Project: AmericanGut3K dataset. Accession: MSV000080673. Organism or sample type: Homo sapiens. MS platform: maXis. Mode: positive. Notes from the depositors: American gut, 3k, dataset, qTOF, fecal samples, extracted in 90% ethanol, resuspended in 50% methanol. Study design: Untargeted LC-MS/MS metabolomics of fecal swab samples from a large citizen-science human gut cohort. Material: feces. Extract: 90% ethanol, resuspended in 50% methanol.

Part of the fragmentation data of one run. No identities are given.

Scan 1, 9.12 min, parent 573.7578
**++ (5–25 %)** 81.033 101.095 116.068 135.098 145.082 146.110 176.140 187.124 204.148 204.204 213.108 214.138 234.175 251.180 253.190 255.225 291.219 291.720 292.220 313.200 331.215 371.244 372.238 407.331 429.286 454.329 487.325 570.428 570.727 571.424 571.460
**+++ (25–60 %)** 175.130 186.124 233.175 244.167
**++++ (> 60 %)** 117.089

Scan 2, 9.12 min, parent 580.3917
**+ (≤ 5 %)** 113.131 125.135 186.096 233.169 283.266 311.301 401.416 408.250 478.313 493.559 554.904 563.405 577.126
**++ (5–25 %)** 81.029 115.074 117.090 175.133 186.123 204.156 227.200 244.166 255.235 256.234 273.190 341.323 359.286 577.378 577.918 578.406
**++++ (> 60 %)** 580.388

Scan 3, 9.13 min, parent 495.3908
**+ (≤ 5 %)** 80.972 99.114 115.071 116.990 171.129 177.117 199.166 203.125 221.145 233.178 268.169 282.309 283.182 287.196 305.341 376.114 435.299 436.153 436.265 436.360 437.367 457.339 465.407 475.406 488.999 492.544 493.202 493.230 493.407 493.553
**++ (5–25 %)** 267.169 435.364
**++++ (> 60 %)** 98.983

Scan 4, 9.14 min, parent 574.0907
**++ (5–25 %)** 77.058 81.030 99.079 115.074 118.096 119.088 137.112 157.107 200.124 206.139 227.207 228.191 231.153 233.175 234.172 244.165 262.191 274.212 291.219 292.232 298.880 313.193 331.215 377.251 407.305 429.277 465.348 496.893 506.336 571.422 572.420
**+++ (25–60 %)** 101.096 175.133 186.123 215.140
**++++ (> 60 %)** 117.089

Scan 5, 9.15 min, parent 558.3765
**+ (≤ 5 %)** 215.055 227.176 283.253 315.293 373.265 392.096 425.316 470.302 500.209 543.339 554.413 555.192 556.495
**++ (5–25 %)** 87.046 99.079 125.089 132.093 133.079 135.118 175.134 227.201 255.234 267.170 313.273 399.306 500.237 501.468 513.351 543.486 545.383 555.433 555.519 555.883 556.365
**++++ (> 60 %)** 124.086 558.375

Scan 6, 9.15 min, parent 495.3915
**+ (≤ 5 %)** 80.967 85.096 87.042 89.056 111.112 156.140 158.112 178.101 199.124 205.108 255.231 269.176 270.305 425.376 428.946 433.351 436.303 438.342 452.042 454.338 479.366 480.466 493.245 493.403
**++ (5–25 %)** 116.993 268.167 435.354 436.353 457.344 493.537
**+++ (25–60 %)** 267.171
**++++ (> 60 %)** 98.983

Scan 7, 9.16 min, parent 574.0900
**++ (5–25 %)** 101.100 108.080 117.056 135.118 136.119 146.109 176.136 183.115 186.186 204.150 233.112 233.168 241.173 244.164 289.201 291.213 305.951 313.191 320.196 331.238 349.249 389.244 447.293 487.329 503.323 545.345 563.378 571.423 571.888 572.527
**+++ (25–60 %)** 81.031 186.122 215.144 227.203
**++++ (> 60 %)** 117.090 175.131

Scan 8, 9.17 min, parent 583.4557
**++ (5–25 %)** 84.089 85.101 100.082 175.131 212.211 215.138 228.831 233.173 243.114 248.171 249.126 255.161 273.182 296.252 299.304 310.320 331.219 347.759 360.244 383.006 429.290 458.793 516.347 562.544 580.566 581.546 581.880
**+++ (25–60 %)** 117.089 186.121 580.397 581.400 581.441
**++++ (> 60 %)** 583.460

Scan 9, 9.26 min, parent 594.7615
**++ (5–25 %)** 108.084 115.073 133.083 134.115 198.912 215.144 233.176 251.172 260.171 264.267 265.252 266.273 282.280 308.309 309.328 310.304 311.259 311.309 327.353 355.072 356.070 371.237 399.265 399.809 409.269 429.281 448.312 563.367 576.581 591.419 592.541
**+++ (25–60 %)** 81.030 175.129 227.198 291.218
**++++ (> 60 %)** 117.089

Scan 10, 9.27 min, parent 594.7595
**++ (5–25 %)** 81.033 87.043 101.095 145.083 146.111 159.109 203.124 204.151 218.176 227.198 234.175 255.160 255.235 264.266 271.219 273.186 291.208 302.214 303.713 303.762 309.328 310.308 347.239 407.299 410.307 427.300 505.822 576.576 577.570 591.366 592.387
**+++ (25–60 %)** 186.125 233.174 244.169
**++++ (> 60 %)** 117.090 175.134

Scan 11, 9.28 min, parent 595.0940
**++ (5–25 %)** 80.087 81.030 99.079 101.058 115.069 133.082 146.113 173.979 176.134 187.129 193.147 198.917 204.155 221.827 227.201 251.188 256.241 260.178 264.269 268.301 273.176 291.224 302.206 310.306 311.307 349.267 355.060 360.241 472.666 576.573 577.576
**+++ (25–60 %)** 175.133 186.123 215.148 233.176
**++++ (> 60 %)** 117.090

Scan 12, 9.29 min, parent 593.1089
**++ (5–25 %)** 81.029 99.042 124.009 134.116 135.075 157.127 165.126 187.130 202.098 215.143 234.188 236.241 244.160 251.170 256.168 258.205 279.191 309.329 310.314 349.256 366.257 408.316 466.327 576.580 590.096 591.361 591.399 591.527
**+++ (25–60 %)** 87.042 99.080 175.132 186.123 233.176 264.265 291.217
**++++ (> 60 %)** 117.089

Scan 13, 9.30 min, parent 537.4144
**+ (≤ 5 %)** 87.042 89.057 101.064 106.082 107.082 141.083 162.891 185.131 200.909 217.062 224.872 254.245 256.261 271.262 282.249 369.360 393.257 401.390 519.536 535.562
**++ (5–25 %)** 117.088 145.087 180.900 198.910 243.210 261.242 262.260 281.294 283.285 284.298 299.306 520.487 534.569 535.316
**+++ (25–60 %)** 282.281
**++++ (> 60 %)** 537.411

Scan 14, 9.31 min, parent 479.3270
**+ (≤ 5 %)** 80.974 87.044 99.004 99.986 100.986 116.998 122.105 145.085 163.833 167.050 184.142 202.167 213.139 268.178 269.178 308.259 310.135 310.323 311.310 312.297 401.384 431.343 436.301 436.360 463.388 464.301 465.371 476.344 477.218 477.272 477.306 477.481
**++ (5–25 %)** 267.170 435.364 479.327
**++++ (> 60 %)** 98.983

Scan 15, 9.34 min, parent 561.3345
**++ (5–25 %)** 87.042 117.089 121.090 137.129 177.108 203.180 223.120 227.205 255.232 281.296 282.254 283.281 285.226 299.299 303.720 309.319 311.327 317.198 391.181 413.061 413.344 414.987 479.419 515.311 516.340 545.473 549.326 554.082 558.425 558.565 559.292 559.514
**+++ (25–60 %)** 282.282 310.309
**++++ (> 60 %)** 124.084 559.381

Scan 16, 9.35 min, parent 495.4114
**+ (≤ 5 %)** 85.100 87.041 89.057 100.124 135.115 183.123 221.117 261.173 264.258 268.154 283.257 284.246 375.244 457.337 463.380 492.551 493.227 493.264
**++ (5–25 %)** 116.991 267.172 436.360
**+++ (25–60 %)** 435.358
**++++ (> 60 %)** 98.984

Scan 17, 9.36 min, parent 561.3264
**+ (≤ 5 %)** 205.197 327.342
**++ (5–25 %)** 89.061 109.085 125.079 133.080 153.091 171.132 177.119 205.112 243.164 271.148 281.295 299.313 309.332 309.999 311.311 365.386 447.256 453.397 479.327 491.424 497.432 501.382 515.314 516.335 530.980 540.463 558.545 559.288 559.515
**+++ (25–60 %)** 124.085 282.281 310.302 561.320
**++++ (> 60 %)** 559.382

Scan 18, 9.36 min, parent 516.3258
**++ (5–25 %)** 171.140 469.302 513.494
**+++ (25–60 %)** 95.083 157.131 160.062 176.952 227.197 257.262 283.254 286.188 291.205 307.300 318.269 432.394 435.074 455.466 513.523 514.411
**++++ (> 60 %)** 98.982

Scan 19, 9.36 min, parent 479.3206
**+ (≤ 5 %)** 80.973 85.102 88.072 113.116 113.129 116.997 140.009 145.080 166.156 199.163 256.259 260.180 268.168 269.178 435.293 437.355 477.449
**++ (5–25 %)** 267.172 435.361 436.360 479.320
**++++ (> 60 %)** 98.983

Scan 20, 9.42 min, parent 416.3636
**+ (≤ 5 %)** 109.097 117.084 123.113 133.096 137.067 139.146 162.068 163.068 169.120 173.094 176.072 176.995 178.088 191.083 192.109 207.143 219.136 230.200 235.168 237.155 299.224 322.137 345.266 371.230 397.408 413.349
**++ (5–25 %)** 119.084 150.068 177.090 191.106 205.125 397.343 414.376
**+++ (25–60 %)** 151.073
**++++ (> 60 %)** 416.365

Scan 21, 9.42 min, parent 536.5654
**+ (≤ 5 %)** 117.090 250.999 479.319 534.563
**++ (5–25 %)** 98.980 101.068 123.111 135.163 140.046 175.125 180.897 198.907 223.069 236.249 255.236 263.257 268.301 281.296 283.285 284.296 285.296 299.308 331.090 353.369 397.798 480.331 499.269 517.273 518.469 522.259 533.364 534.318
**++++ (> 60 %)** 282.278

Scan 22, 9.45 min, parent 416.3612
**+ (≤ 5 %)** 89.058 123.072 135.080 142.131 149.131 152.083 161.098 177.089 180.107 187.114 192.107 234.233 242.966 271.159 279.200 304.187 400.352 413.385
**++ (5–25 %)** 150.067 157.127 191.106 205.118 313.302 339.249 414.297 414.383 414.428
**+++ (25–60 %)** 151.072
**++++ (> 60 %)** 416.364

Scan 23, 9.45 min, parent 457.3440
**+ (≤ 5 %)** 438.346
**++ (5–25 %)** 81.071 87.040 184.885 201.202 311.180 412.279 454.329
**++++ (> 60 %)** 457.349

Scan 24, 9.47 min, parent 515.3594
**+ (≤ 5 %)** 267.179 273.244 453.397 495.340 499.446
**++ (5–25 %)** 81.070 98.984 158.951 160.048 176.959 191.089 257.256 276.149 340.296 353.202 443.390 469.276 495.506 496.493 512.398 512.500 513.043 513.313 513.431 513.500
**++++ (> 60 %)** 515.358

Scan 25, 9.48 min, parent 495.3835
**+ (≤ 5 %)** 80.972 87.045 97.063 98.940 117.094 123.120 144.082 169.196 229.234 261.156 277.280 283.167 285.159 285.184 306.271 310.194 320.210 368.801 435.076 437.367 437.435 457.227 457.384 477.470 478.515 491.881 492.257 492.553 493.537
**++ (5–25 %)** 99.116 255.233 267.170 435.361 436.367 457.347
**++++ (> 60 %)** 98.983

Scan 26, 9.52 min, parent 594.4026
**+ (≤ 5 %)** 127.146 128.149 139.035 173.130 229.194 233.173 239.214 241.233 285.275 311.121 311.301 313.280 376.913 393.344 564.875 578.482 592.439 592.499
**++ (5–25 %)** 133.084 157.108 166.103 197.114 213.165 227.199 255.228 256.233 264.267 488.329 570.547 591.364 591.921 592.388 592.901
**+++ (25–60 %)** 310.307
**++++ (> 60 %)** 594.406

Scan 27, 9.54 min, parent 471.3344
**++ (5–25 %)** 419.245
**+++ (25–60 %)** 169.179 200.104 227.116 240.225 403.367 467.559 468.530
**++++ (> 60 %)** 121.106 469.351

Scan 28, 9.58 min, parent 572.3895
**++ (5–25 %)** 85.103 138.090 165.088 183.217 189.157 203.137 227.200 228.211 239.230 255.230 266.274 283.251 284.289 310.320 318.338 331.348 342.305 385.213 417.037 424.748 467.466 515.315 552.544 552.570 553.548 554.546 555.420 568.398 569.323 569.408 569.552 569.583 570.315 570.423 570.572
**++++ (> 60 %)** 572.397

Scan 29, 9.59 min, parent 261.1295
**++ (5–25 %)** 90.975 123.042 190.152 200.104 229.145 230.876
**++++ (> 60 %)** 261.129

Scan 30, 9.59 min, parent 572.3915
**++ (5–25 %)** 81.033 87.041 91.077 135.076 136.070 140.083 153.124 179.175 200.120 228.199 255.214 268.269 279.196 283.261 284.290 292.961 298.319 309.203 373.353 385.780 487.323 527.360 532.978 553.540 554.533 569.317 570.308 570.477
**+++ (25–60 %)** 552.529 570.426 570.542
**++++ (> 60 %)** 227.201 572.400

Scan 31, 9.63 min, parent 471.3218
**+++ (25–60 %)** 269.204 351.224 397.270 469.546
**++++ (> 60 %)** 98.987 119.088 198.051 251.124 362.181 394.102 426.325 468.546

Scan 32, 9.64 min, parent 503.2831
**+ (≤ 5 %)** 241.190 338.147 413.126 460.278 478.407 484.358 500.525
**++ (5–25 %)** 93.066 164.108 167.109 175.129 183.123 399.253 404.371 411.273 457.269 485.349 501.291
**++++ (> 60 %)** 503.285

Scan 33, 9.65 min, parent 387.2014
**++ (5–25 %)** 87.043 111.083 125.054 125.093 161.117 234.156 241.111 255.097 293.984 339.342 341.184 342.200 371.223 385.261 385.291 385.335
**++++ (> 60 %)** 387.197

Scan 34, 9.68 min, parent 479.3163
**+ (≤ 5 %)** 87.041 100.988 271.268 293.084 404.050 419.233 476.384 476.424 477.406
**++ (5–25 %)** 109.101 116.992 169.154 227.195 242.271 267.175 268.173 435.352 436.365 476.291
**+++ (25–60 %)** 479.321
**++++ (> 60 %)** 98.982

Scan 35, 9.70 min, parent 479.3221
**+ (≤ 5 %)** 85.097 116.993 117.087 204.177 353.168 397.382 432.191 465.333 477.404
**++ (5–25 %)** 124.938 147.117 267.174 268.176 273.200 279.171 359.303 436.361 459.287
**+++ (25–60 %)** 435.359
**++++ (> 60 %)** 98.983 479.320

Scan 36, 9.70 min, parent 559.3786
**+ (≤ 5 %)** 520.483 538.516
**++ (5–25 %)** 124.085 139.070 218.185 255.229 403.268 435.352 457.275 491.595 499.351 513.827 515.323 556.360 556.431 557.147 557.449 557.505
**+++ (25–60 %)** 557.372
**++++ (> 60 %)** 559.383

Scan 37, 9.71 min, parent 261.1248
**++++ (> 60 %)** 163.072 242.124 259.271

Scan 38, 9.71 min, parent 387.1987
**++ (5–25 %)** 89.061 119.087 133.083 239.143 283.170 341.196 359.196 371.219 385.200 385.301
**+++ (25–60 %)** 385.257
**++++ (> 60 %)** 387.196

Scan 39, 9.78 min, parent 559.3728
**+++ (25–60 %)** 96.910 98.985 125.076 125.092 127.114 157.118 204.113 282.263 283.267 294.214 296.149 476.946 515.311 549.879 556.521 557.288
**++++ (> 60 %)** 87.043 89.060 124.091 556.370 557.367

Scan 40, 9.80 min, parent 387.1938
**+ (≤ 5 %)** 89.059 217.924 272.222 311.214 339.345 341.197 371.212 385.122
**++ (5–25 %)** 153.086 274.262 283.147 385.202 385.251
**++++ (> 60 %)** 387.199
